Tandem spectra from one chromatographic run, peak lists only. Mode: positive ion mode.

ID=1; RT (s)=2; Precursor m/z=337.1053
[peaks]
178.9877=4
337.1035=100

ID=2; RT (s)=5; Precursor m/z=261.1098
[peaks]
132.0908=8
168.9724=6
185.9760=8
198.9785=8
205.0730=7
223.0699=12
261.1104=100

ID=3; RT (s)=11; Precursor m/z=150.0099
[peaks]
84.9584=21
88.0070=20
105.0110=16
105.0287=100
126.9927=32
132.9447=18
150.0110=73

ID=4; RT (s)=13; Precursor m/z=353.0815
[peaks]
127.0330=7
173.0375=23
174.0394=8
175.0534=5
191.0429=13
203.0517=100
219.0250=19
220.0296=7
245.0517=7
263.0578=6
264.0754=20
272.0683=17
351.0718=5
353.0841=23

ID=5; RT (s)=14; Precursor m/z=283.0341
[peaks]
147.0360=4
148.0441=3
153.0351=3
155.0189=5
161.0294=5
162.0448=4
174.0434=5
183.0487=32
184.0478=8
185.0311=4
192.0548=100
193.0531=13
201.0619=6
263.0588=6

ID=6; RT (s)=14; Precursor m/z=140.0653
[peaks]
95.0570=2
96.0745=1
107.0166=2
110.0358=1
111.0343=2
114.0822=4
119.0170=2
119.0387=2
121.0340=14
122.0329=2
125.0311=1
130.9760=1
134.0596=1
140.0653=100

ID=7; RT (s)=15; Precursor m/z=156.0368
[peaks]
97.0225=5
110.0673=25
111.0171=18
112.0239=13
120.0198=8
121.0254=9
126.0223=16
127.0119=5
130.0638=10
131.0042=7
135.0266=10
147.0271=14
149.0113=5
156.0396=100

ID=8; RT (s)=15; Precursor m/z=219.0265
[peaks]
108.0415=3
114.0648=4
142.0453=5
147.0085=3
153.0601=5
160.0967=4
163.0440=7
169.0596=3
174.0185=5
174.0744=4
186.1116=6
201.0870=4
217.0213=5
219.0256=100

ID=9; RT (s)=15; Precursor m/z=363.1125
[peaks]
182.0794=37
185.0409=27
192.0479=34
200.0423=83
203.0506=100
264.0701=27
272.0666=79
273.0791=57
274.0773=41
281.0698=20
282.0834=30
290.0802=20
361.0548=19
361.1157=18

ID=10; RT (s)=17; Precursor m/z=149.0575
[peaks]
84.0376=5
85.0228=4
102.0528=4
105.0282=9
112.0056=2
112.0256=9
115.0070=2
119.0323=3
126.0142=2
127.9816=3
130.0465=14
131.0332=2
139.0326=2
149.0567=100

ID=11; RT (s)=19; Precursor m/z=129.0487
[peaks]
84.0396=23
84.0780=3
100.0657=1
101.0180=2
111.0414=1
112.0828=7
118.0264=2
129.0488=100

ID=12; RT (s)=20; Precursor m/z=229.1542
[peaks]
99.0328=6
105.0249=4
120.0157=4
130.0484=5
142.0826=13
145.0089=4
149.0144=6
149.0560=7
155.0261=4
167.0670=5
184.1043=9
198.0669=6
210.0727=5
229.1523=100

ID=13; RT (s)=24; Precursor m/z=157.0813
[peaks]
111.0035=6
113.0323=7
113.9595=8
125.0007=5
125.0253=7
134.0379=15
138.0153=13
145.0139=6
157.0812=100

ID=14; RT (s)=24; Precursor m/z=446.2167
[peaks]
97.0610=7
132.0983=100
133.1051=18
149.0584=20
152.0562=46
179.0634=9
193.0019=12
285.0682=7
317.0690=7
337.1161=9
342.0636=9
343.0762=8
357.1003=16
372.1810=8

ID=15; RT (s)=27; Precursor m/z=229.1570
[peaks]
105.0315=7
107.9469=3
131.0892=3
142.0944=3
149.0573=10
167.0691=3
168.0728=3
170.0845=3
184.0611=10
186.9633=3
196.0864=5
211.0955=6
212.1030=5
229.1551=100

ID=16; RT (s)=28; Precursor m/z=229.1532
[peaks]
105.0275=4
111.9578=4
116.9960=4
142.0871=8
149.0544=11
150.0614=8
166.0790=4
182.0690=4
184.0580=17
191.0588=3
212.1076=3
215.0184=4
224.9886=4
229.1550=100

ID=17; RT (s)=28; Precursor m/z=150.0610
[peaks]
92.0533=11
103.0329=9
105.0288=36
132.0959=14
150.0611=100

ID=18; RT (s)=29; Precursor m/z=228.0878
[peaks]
103.0346=25
105.9305=26
106.0342=22
126.0682=24
140.0440=24
149.0572=35
154.0788=22
166.0471=22
177.0524=60
184.0624=100
187.0054=25
204.9665=36
209.1538=44
216.9631=24

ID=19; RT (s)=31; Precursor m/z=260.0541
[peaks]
85.0602=98
99.0422=60
100.9661=65
125.0587=72
142.9450=51
153.0510=54
154.9957=51
167.0781=70
201.0111=56
205.0122=74
215.0330=100
217.0083=60
219.0489=67
242.9923=60

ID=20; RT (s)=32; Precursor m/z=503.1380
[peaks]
145.0288=4
180.0261=4
215.0576=6
265.0301=5
340.8105=5
341.0874=32
342.0927=5
345.0121=4
361.0707=6
367.0089=4
446.9615=4
455.0778=4
455.8885=5
503.1354=100

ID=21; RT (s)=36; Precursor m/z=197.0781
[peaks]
93.0665=5
105.0298=11
143.0340=10
153.0533=6
153.0852=6
154.9799=9
165.0502=5
173.9842=5
177.0567=7
177.9954=7
185.9617=6
192.9786=5
194.0202=6
197.0789=100

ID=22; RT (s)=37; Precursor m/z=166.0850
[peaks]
105.0292=6
118.9377=5
120.0426=5
120.0770=100
121.0856=7
126.0827=5
133.0272=7
149.0573=14
156.0491=5
163.0226=5
166.0836=74

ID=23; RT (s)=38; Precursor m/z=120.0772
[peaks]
120.0111=10
120.0346=9
120.0781=100

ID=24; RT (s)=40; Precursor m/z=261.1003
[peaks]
98.9790=50
130.0367=36
153.0510=45
167.0347=39
197.0049=100
201.0171=64
213.9708=41
214.9428=39
215.0621=57
231.0008=61
236.0829=43
236.9829=36

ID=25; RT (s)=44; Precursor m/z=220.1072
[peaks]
82.0624=3
83.0559=2
94.0623=4
95.0545=20
147.0083=3
174.0899=2
176.1174=100
177.1187=9
181.0172=3
183.1034=2
194.9868=2
203.1453=2
213.9684=2
220.1080=17

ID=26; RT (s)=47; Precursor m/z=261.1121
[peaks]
117.9333=5
149.0124=7
196.1161=5
202.0574=6
207.1294=6
209.1094=7
215.0214=5
216.0839=5
216.1199=8
221.1152=12
227.0921=6
231.0621=6
233.0656=6
261.1083=100

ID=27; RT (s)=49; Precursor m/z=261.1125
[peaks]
91.0361=61
111.0373=70
135.9411=64
161.0789=49
175.0548=52
188.0019=100
188.0610=58
193.8786=67
211.0297=55
223.0503=70
227.0488=49
237.0617=73

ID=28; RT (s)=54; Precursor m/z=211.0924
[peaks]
105.0292=27
106.0306=1
125.0566=1
149.0159=2
149.0572=100
150.0655=4
151.0591=2
193.0503=2
193.0820=3
195.1207=2
211.0939=37

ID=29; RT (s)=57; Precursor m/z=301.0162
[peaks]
163.0737=6
169.0653=7
184.0790=7
186.0864=41
186.1142=7
211.0049=8
221.0583=100
222.0579=33
223.0541=35
247.9744=7
267.9132=7
283.0299=7
299.1281=8
301.0192=10

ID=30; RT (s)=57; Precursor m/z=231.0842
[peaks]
167.9738=11
200.0708=20
205.0559=17
212.9826=11
213.0037=17
228.0124=11
231.0819=100

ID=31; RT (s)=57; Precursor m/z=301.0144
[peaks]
153.0491=3
176.9578=4
185.0800=10
186.0603=4
186.0886=19
187.0745=4
204.0333=6
205.0370=5
221.0599=100
222.0591=17
223.0568=22
257.1408=3
266.1685=3
301.0157=19

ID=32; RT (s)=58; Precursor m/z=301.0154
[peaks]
167.0669=2
169.0178=3
185.0784=7
186.0877=24
187.0925=8
204.0266=5
221.0228=2
221.0578=100
222.0591=9
223.0522=17
224.0586=3
274.9266=2
283.0227=3
301.0190=13

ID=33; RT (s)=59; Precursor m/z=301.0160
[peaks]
147.0484=3
154.0769=2
157.0810=13
185.0788=7
186.0877=15
187.0916=3
204.0430=4
206.0211=3
209.0670=2
221.0592=100
222.0576=12
223.0557=14
227.0239=2
301.0177=11

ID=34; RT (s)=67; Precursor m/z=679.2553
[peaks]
163.0772=5
218.9718=3
337.1041=48
338.1137=13
365.1365=100
366.1405=35
367.1389=8
385.9688=4
410.9306=3
443.5183=3
453.0319=3
486.9596=4
567.5247=4
663.1553=3

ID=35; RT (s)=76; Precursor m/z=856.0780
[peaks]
233.0784=75
235.0567=100
236.0566=12
253.0744=7
365.9462=9
541.9521=13
550.9774=9
570.3498=8
581.8972=8
603.5119=10
644.0090=40
645.0221=9
669.0176=7
688.0029=8

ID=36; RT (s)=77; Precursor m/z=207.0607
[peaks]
105.0290=11
141.9257=8
146.0601=8
149.0581=7
160.0225=7
162.0154=9
183.9770=6
188.1217=6
189.0746=8
199.0096=5
207.0620=100

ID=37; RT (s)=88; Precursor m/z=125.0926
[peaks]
83.0427=13
84.9526=6
97.0997=9
107.0781=8
125.0912=100

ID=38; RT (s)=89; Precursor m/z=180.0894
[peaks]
97.0953=5
127.0504=5
133.0619=4
135.0735=4
137.0261=6
137.0739=4
143.1242=4
157.0540=8
159.0897=8
168.0856=6
171.0844=100
171.2165=7
171.8261=5
180.0888=97

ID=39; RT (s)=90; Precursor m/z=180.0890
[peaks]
120.0406=4
125.0927=5
127.0480=4
138.0609=3
143.1069=15
144.0616=5
145.1104=3
162.0801=11
168.0953=4
171.0855=100
173.0773=3
173.9371=3
174.9352=3
180.0879=85

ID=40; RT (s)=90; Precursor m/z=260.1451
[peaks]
104.9722=5
125.0926=10
141.0489=4
143.1031=20
153.0705=6
162.0772=10
171.0846=30
180.0882=100
183.0986=5
200.0577=4
215.0430=5
217.0777=15
243.0297=9
245.0670=4

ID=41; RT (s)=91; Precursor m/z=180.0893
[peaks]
84.0419=2
105.0322=5
107.0778=3
125.0906=3
126.9960=2
135.0549=2
143.1039=10
144.0580=7
144.1039=2
157.0408=3
162.0805=5
171.0839=100
172.0842=5
180.0887=64

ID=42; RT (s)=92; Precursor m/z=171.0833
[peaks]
118.0421=8
125.0539=7
130.0078=10
139.0519=9
148.0320=9
150.0112=7
162.0813=11
163.0979=9
171.0851=100

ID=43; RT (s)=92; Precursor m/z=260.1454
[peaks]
106.9375=3
125.0948=4
143.1008=10
150.9651=3
171.0844=22
180.0888=100
183.0991=4
199.0612=7
215.0405=3
217.0742=7
227.9970=3
235.0854=4
241.0590=4
243.0330=4

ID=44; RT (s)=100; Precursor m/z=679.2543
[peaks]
164.0515=3
294.9478=3
301.0125=3
310.8813=3
331.1619=4
337.1039=35
338.1000=4
365.1388=100
366.1467=24
455.0350=5
456.9395=3
516.9996=3
599.0998=3
612.3694=6

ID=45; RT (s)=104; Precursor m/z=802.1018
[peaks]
143.1060=6
181.0835=100
182.0865=12
183.0988=32
382.9807=8
407.9783=8
425.0103=5
476.1182=5
571.4445=5
609.6467=6
624.5595=5
639.6943=5
644.0016=12
645.0216=12

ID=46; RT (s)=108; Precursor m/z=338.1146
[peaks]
181.0811=100
183.0978=10
198.0511=4
203.1443=4
304.9593=6
323.1281=4

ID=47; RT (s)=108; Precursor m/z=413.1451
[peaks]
225.1058=12
237.0274=6
243.0426=8
250.0771=7
250.9936=6
257.0194=7
257.0857=7
261.1114=6
291.0836=6
317.0842=7
336.1444=10
356.0513=7
377.0408=6
413.1424=100

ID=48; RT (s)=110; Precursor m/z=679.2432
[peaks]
113.0300=4
216.8920=3
337.1084=54
338.1096=14
365.0873=4
365.1378=100
365.6946=4
366.1445=29
431.8729=4
432.0941=3
468.9680=3
479.0587=4
527.0428=6
622.0280=5

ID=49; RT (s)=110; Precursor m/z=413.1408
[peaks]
142.9357=7
149.0554=11
169.0015=8
203.0720=7
225.1093=23
251.0757=19
283.0415=8
296.8407=7
319.1322=9
333.1187=8
334.0939=9
365.3900=7
411.1503=9
413.1414=100

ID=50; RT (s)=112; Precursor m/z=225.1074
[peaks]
131.0020=8
135.0790=5
141.0469=6
159.9525=6
180.9738=11
187.0802=9
189.0789=6
192.0539=9
201.0154=8
204.9701=6
207.0757=8
213.9782=6
214.9240=6
225.1073=100

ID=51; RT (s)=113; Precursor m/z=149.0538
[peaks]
77.0332=11
105.0307=100
121.0307=9
126.0415=10
135.0480=18

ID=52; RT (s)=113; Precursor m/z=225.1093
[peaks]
155.9746=9
166.0526=7
172.0590=7
179.0179=8
179.1378=5
181.0405=12
182.9519=8
189.1287=6
195.0685=5
197.9282=9
207.0944=7
214.1024=7
215.9660=5
225.1066=100

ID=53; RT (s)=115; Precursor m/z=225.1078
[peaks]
105.0327=9
149.0562=7
150.9629=6
158.9911=5
177.0033=7
179.9649=6
189.0898=8
189.1112=6
202.1182=6
205.0450=6
208.0952=13
217.0003=7
219.9729=7
225.1108=100

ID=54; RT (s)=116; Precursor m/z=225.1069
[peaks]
139.0727=5
148.0547=7
151.0210=7
153.1246=6
179.0019=6
181.0286=6
182.9431=5
190.0844=7
191.1412=6
193.0489=6
195.0713=5
206.0646=6
225.1096=100

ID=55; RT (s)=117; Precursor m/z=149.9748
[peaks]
78.9809=6
105.0300=10
106.9638=3
106.9877=3
107.0840=4
122.0144=3
128.0381=6
131.9755=6
134.9515=4
136.9478=4
138.0237=5
149.9755=100

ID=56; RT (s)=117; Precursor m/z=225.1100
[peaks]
129.9919=6
141.9652=10
151.0345=8
155.0352=5
161.9970=8
177.9765=6
179.9831=10
181.0488=7
183.9681=6
195.0307=5
201.0023=6
207.1027=5
213.0767=6
225.1102=100

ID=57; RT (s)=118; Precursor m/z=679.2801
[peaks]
204.0518=6
260.9763=6
337.1048=63
338.1080=14
355.0518=5
365.0848=5
365.1375=100
366.1402=26
371.0448=5
381.1019=4
416.1176=4
456.5238=4
489.9876=5
650.9945=6

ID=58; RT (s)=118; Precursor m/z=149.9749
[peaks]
89.0487=4
105.0296=30
106.0294=3
118.9327=3
120.9526=4
123.0421=3
126.9184=3
149.9727=100

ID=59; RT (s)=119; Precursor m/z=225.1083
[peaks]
105.0324=4
115.0324=4
141.9570=6
159.9650=3
185.0638=3
186.9523=5
190.9575=4
192.0405=4
194.0565=4
205.0519=3
207.1383=3
208.0302=3
223.0948=6
225.1070=100

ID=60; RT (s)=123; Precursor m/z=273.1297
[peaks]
97.0609=9
100.0815=8
165.0849=9
185.0306=10
213.0237=10
213.1083=9
215.0881=85
216.0943=8
220.0641=8
230.1391=8
234.0025=10
235.1074=8
243.0719=9
273.1293=100

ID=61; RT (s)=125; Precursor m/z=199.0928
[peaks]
105.0280=11
128.9438=8
139.0306=9
153.0898=7
157.0961=8
165.0888=6
174.9746=11
175.0608=10
177.9542=8
181.0910=15
182.0846=9
183.1145=8
191.1149=7
199.0909=100

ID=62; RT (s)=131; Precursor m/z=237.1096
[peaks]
85.0939=9
94.0628=6
105.0262=13
128.9911=8
133.0587=5
163.0736=11
163.9202=5
176.0192=10
217.0432=7
218.0816=5
219.0972=8
222.0753=10
226.0544=9
237.1085=100

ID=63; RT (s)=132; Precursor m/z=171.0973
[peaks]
111.0411=6
114.9610=4
126.0630=5
127.0714=5
131.9985=4
142.0540=5
146.9772=3
148.0482=4
150.0114=12
151.0651=5
160.0727=6
163.0220=4
165.9759=4
171.0974=100

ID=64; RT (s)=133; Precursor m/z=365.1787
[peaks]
153.0587=4
173.0286=3
183.0601=7
187.0729=3
220.9837=4
233.0329=3
249.0729=4
265.9516=3
268.0693=4
313.8735=3
347.1217=3
347.1671=44
348.1794=3
365.1767=100

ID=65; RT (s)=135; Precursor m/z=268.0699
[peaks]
112.0229=63
137.0953=50
149.0967=52
157.0591=52
186.0819=52
189.0868=60
194.0684=100
197.0725=63
214.0157=63
216.9169=52
233.1149=65
249.0264=56
251.1355=56
263.8011=71

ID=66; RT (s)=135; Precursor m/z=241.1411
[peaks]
81.0608=8
85.0249=11
99.0380=14
129.0557=7
163.0766=10
163.1674=8
164.0704=8
168.0575=12
179.1423=7
185.0815=8
205.1184=10
209.0783=9
239.0868=8
241.1400=100

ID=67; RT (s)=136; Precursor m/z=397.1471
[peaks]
209.0763=8
223.0937=6
231.0564=6
231.1588=7
234.0915=11
235.0904=10
239.1179=8
253.0514=6
267.0498=6
287.0836=8
287.1280=8
336.1129=9
395.1326=9
397.1457=100

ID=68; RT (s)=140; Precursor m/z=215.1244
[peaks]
85.0243=4
86.0536=5
139.0735=9
149.0014=4
151.1084=9
156.0352=5
157.0802=7
167.0549=7
181.0856=10
192.9961=5
193.0803=6
197.1185=9
198.1464=24
215.1218=100

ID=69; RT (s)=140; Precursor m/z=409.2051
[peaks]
83.0447=13
191.0412=15
201.0379=14
233.0807=14
244.0309=16
244.1043=22
251.1231=15
278.1609=100
279.1740=30
299.0839=14
391.1453=17
391.1949=67
407.1287=15
407.1986=52

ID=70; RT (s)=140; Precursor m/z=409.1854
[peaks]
177.0398=3
211.0961=3
227.0529=4
233.0782=3
251.1266=8
278.1547=4
289.0667=3
293.0391=3
329.0552=4
361.0753=3
391.1942=8
392.2069=3
407.1838=5
409.1878=100

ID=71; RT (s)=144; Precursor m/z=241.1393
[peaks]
85.0631=13
99.0398=17
109.0559=7
123.0763=20
131.0830=8
137.0898=12
141.0887=8
155.1055=8
167.0624=10
187.1035=7
207.0620=11
228.0204=12
231.0647=8
241.1381=100

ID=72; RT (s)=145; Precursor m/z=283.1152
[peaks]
75.0386=5
155.9939=6
165.0469=5
173.0645=6
173.0914=5
206.0658=5
259.0300=10
259.8981=5
265.1415=50
268.0788=7
270.0753=8
281.1077=7
281.1360=40
283.1161=100

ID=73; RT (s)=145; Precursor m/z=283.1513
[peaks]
153.0878=1
159.0251=1
163.0290=1
172.0396=1
179.0732=1
179.1093=1
243.0375=1
259.0131=1
265.1363=11
266.1482=1
277.0718=1
281.0987=1
281.1316=5
283.1515=100

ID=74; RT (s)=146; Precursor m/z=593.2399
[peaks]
233.0785=6
265.1481=9
267.1616=6
277.1038=11
281.1355=15
283.1483=45
321.0784=9
323.1461=8
337.0730=8
337.1058=45
349.1143=14
353.1990=9
448.1692=7
593.2411=100

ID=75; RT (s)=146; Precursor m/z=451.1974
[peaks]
167.0663=63
181.0886=22
233.0805=29
234.1158=24
284.0625=22
329.1350=23
330.1414=21
346.1395=26
347.1474=100
348.1531=76
391.1490=22
421.1878=61
431.0908=23
448.1925=29

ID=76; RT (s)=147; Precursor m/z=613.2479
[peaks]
167.0673=24
271.0324=16
283.1492=9
297.1627=9
329.1355=18
337.1035=18
347.1460=67
348.1468=10
349.1588=9
359.1506=10
421.1864=100
422.1893=25
451.1947=27
452.2162=9

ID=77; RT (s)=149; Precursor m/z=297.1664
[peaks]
99.0413=7
146.0574=4
153.0882=4
158.9955=4
181.0491=8
191.1075=5
239.0896=6
246.0342=4
263.0922=5
272.0864=8
279.1147=4
281.0858=5
295.1161=6
297.1689=100

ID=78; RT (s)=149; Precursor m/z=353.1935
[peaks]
180.0696=7
181.0833=7
238.0740=8
263.1737=8
283.1534=10
288.0724=9
297.1135=8
298.1164=8
315.0211=7
317.1033=7
342.0821=6
347.0071=7
351.1790=34
353.1912=100

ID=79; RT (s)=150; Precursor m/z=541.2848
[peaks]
151.0351=27
225.1080=26
271.1143=10
281.1301=16
283.1498=17
295.1500=7
297.1721=7
337.1069=13
497.2228=9
523.2641=15
524.2719=11
539.1888=29
539.2645=8
541.2823=100

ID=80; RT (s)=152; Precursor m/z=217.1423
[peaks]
83.0823=12
95.0768=9
97.0958=34
131.0835=17
137.1099=8
144.1091=9
161.0363=8
174.0662=11
179.0753=9
180.0730=8
189.0900=13
195.0504=9
197.0108=9
217.1422=100

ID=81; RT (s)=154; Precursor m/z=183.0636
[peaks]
95.0452=7
121.0978=7
123.0400=53
140.0443=15
141.9556=22
155.0677=100
159.9651=13
160.0717=20
163.0699=6
168.0509=9
169.0775=17
172.0648=6
177.9827=8
183.0620=96

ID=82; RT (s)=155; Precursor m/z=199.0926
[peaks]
91.0495=13
109.0993=8
121.0941=8
130.0704=7
141.0824=8
143.0648=8
154.0871=7
163.0699=8
168.1102=7
175.0211=10
176.9712=6
179.0773=8
193.0295=6
199.0924=100

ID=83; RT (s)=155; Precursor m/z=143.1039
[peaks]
81.0650=12
83.0446=4
83.0792=43
84.0854=5
85.0569=3
97.0626=6
97.0966=48
101.0977=8
107.0810=5
121.9682=5
122.0178=4
125.0930=100
126.0933=11
143.1037=52

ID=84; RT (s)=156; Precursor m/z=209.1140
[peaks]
97.0903=4
99.0792=4
105.0261=11
121.0695=5
125.0961=7
134.1019=4
149.0612=7
149.0879=5
159.0448=5
167.0633=5
173.0564=5
174.1327=4
194.1030=4
209.1150=100

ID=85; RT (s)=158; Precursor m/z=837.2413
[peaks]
156.0091=20
249.1112=12
250.1147=5
251.1268=5
267.1202=13
285.0196=100
286.0254=27
287.0182=35
288.0189=6
443.1676=3
487.1264=5
576.2119=4
674.4017=3
792.5154=4

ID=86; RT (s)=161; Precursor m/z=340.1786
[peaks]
87.0414=3
105.0295=4
137.0581=2
163.0731=13
181.0485=9
199.0611=4
225.1186=3
275.0343=2
311.0519=2
337.6761=3
338.1090=28
338.1766=3
338.1960=3
340.1776=100

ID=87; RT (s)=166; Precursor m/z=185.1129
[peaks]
95.0788=8
111.0397=8
113.9609=8
114.9642=7
124.1184=13
125.9650=9
127.0873=9
131.0493=9
141.1263=8
146.0597=8
153.0522=7
160.9753=7
163.1121=29
185.1131=100

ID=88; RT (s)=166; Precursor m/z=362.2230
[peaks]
80.0491=25
87.0370=24
89.0552=81
133.0771=50
146.0913=34
155.0970=100
163.0709=52
168.1058=29
176.0233=27
177.1113=58
197.1122=29
199.1207=30
208.1235=28
222.1447=27

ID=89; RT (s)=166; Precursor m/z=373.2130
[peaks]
85.0238=6
89.0531=8
133.0812=16
135.1147=15
137.0932=6
149.0575=8
175.1480=17
179.0659=5
193.1567=45
194.1603=12
209.1526=8
210.1139=8
211.1676=100
212.1723=20

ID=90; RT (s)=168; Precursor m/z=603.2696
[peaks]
209.0466=1
227.0576=6
228.0622=1
245.0704=13
263.0802=14
264.0822=1
415.1647=100
416.1661=23
417.1697=4
419.1560=1
433.1749=5
434.1763=1

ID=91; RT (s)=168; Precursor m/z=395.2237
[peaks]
89.0545=36
133.0851=24
144.0743=14
166.0874=32
188.1004=23
209.0819=11
210.1197=17
211.0927=100
221.1363=11
263.0774=10
265.0754=10
300.1414=13
319.0967=9
393.1867=48

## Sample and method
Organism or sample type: Homo sapiens
Acquired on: maXis
Sample: clinical group: healthy; material: skin
Dataset: DrugMetabolism
